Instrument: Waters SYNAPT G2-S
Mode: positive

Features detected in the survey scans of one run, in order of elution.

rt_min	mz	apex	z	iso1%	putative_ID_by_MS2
1.95	237.123	3.6e4	-	-
1.95	219.113	2.0e4	-	-
1.95	255.134	1.9e4	-	-
1.95	330.135	1.6e4	-	-
1.95	213.124	1.6e4	-	-
1.95	206.044	1.3e4	-	-
1.95	129.055	1.2e4	-	-
1.95	192.102	1.0e4	-	-
1.95	255.084	9.8e3	-	-
1.95	122.027	8.5e3	-	-
1.95	401.141	7.3e3	-	-
1.95	132.081	6.7e3	-	-
1.95	254.102	5.6e3	-	-
1.95	267.134	5.5e3	-	-
1.95	269.150	5.0e3	-	-
1.95	299.109	4.7e3	-	-
1.95	167.118	4.4e3	-	-
1.95	152.108	3.8e3	-	-
1.95	208.098	3.5e3	-	-
2.01	276.181	1.8e6	-	-
2.01	181.072	7.8e5	-	-	C7H9N4O2+
2.01	304.175	1.4e5	-	-
2.01	132.045	5.6e4	-	-
2.01	314.160	2.7e4	-	-
2.01	130.050	2.5e4	-	-
2.01	277.117	2.4e4	-	-
2.01	283.128	2.2e4	-	-
2.01	399.126	2.2e4	-	-
2.01	201.124	2.1e4	-	-
2.01	137.060	1.4e4	-	-
2.01	172.097	1.4e4	-	-
2.01	151.039	1.3e4	-	-
2.01	197.093	1.3e4	-	-
2.01	196.097	1.2e4	-	-
2.01	286.140	1.0e4	-	-
2.01	344.207	9.3e3	-	-
2.01	183.077	8.1e3	-	-
2.01	209.128	7.6e3	-	-
2.01	238.107	7.4e3	-	-
2.01	224.129	6.6e3	-	-
2.01	326.131	6.5e3	-	-
2.01	198.113	5.0e3	-	-
2.01	251.101	4.8e3	-	-
2.01	266.103	4.5e3	-	-
2.01	229.118	4.5e3	-	-
2.01	205.097	4.3e3	-	-
2.01	156.078	4.1e3	-	-
2.01	225.124	3.9e3	-	-
2.10	319.136	6.4e5	-	-
2.10	211.058	3.3e5	-	-
2.10	162.056	7.1e4	-	-
2.10	316.175	4.9e4	-	-
2.10	281.113	4.7e4	-	-
2.10	172.039	3.7e4	-	-
2.10	235.108	2.2e4	-	-
2.10	147.044	1.4e4	-	-
2.10	385.146	1.4e4	1	26
2.10	304.121	9.7e3	-	-
2.10	325.126	7.9e3	-	-
2.10	289.125	6.8e3	-	-
2.10	387.162	6.2e3	-	-
2.10	258.077	5.4e3	-	-
2.10	261.124	5.2e3	-	-
2.10	210.113	4.4e3	-	-
2.10	183.114	4.3e3	-	-
2.10	164.071	3.9e3	-	-
2.10	163.040	3.8e3	-	-
2.10	190.086	3.8e3	-	-
2.10	325.088	3.6e3	-	-
2.16	288.181	9.6e4	-	-
2.16	188.071	4.0e4	-	-
2.16	166.087	2.7e4	-	-
2.16	133.086	1.7e4	-	-
2.16	427.157	1.2e4	-	-
2.16	327.141	1.2e4	-	-
2.16	317.120	9.2e3	-	-
2.16	425.141	8.0e3	-	-
2.16	154.087	7.9e3	-	-
2.16	338.089	7.8e3	-	-
2.16	177.112	7.7e3	-	-
2.16	403.157	6.3e3	-	-
2.16	278.103	6.1e3	-	-
2.16	134.097	6.0e3	-	-
2.16	241.105	5.7e3	-	-
2.16	153.055	5.6e3	-	-
2.16	194.081	4.7e3	-	-
2.16	231.113	4.6e3	-	-
2.16	313.162	4.2e3	-	-
2.16	109.065	4.1e3	-	-
2.16	195.064	4.1e3	-	-
2.16	297.143	4.1e3	-	-
2.16	252.086	4.0e3	-	-
2.16	151.076	3.9e3	-	-
2.16	443.151	3.6e3	-	-
2.22	377.142	4.7e5	-	-
2.22	146.061	6.0e4	1	11
2.22	182.097	3.4e4	-	-
2.22	197.129	2.7e4	-	-
2.22	383.131	2.4e4	-	-
2.22	167.073	1.2e4	-	-
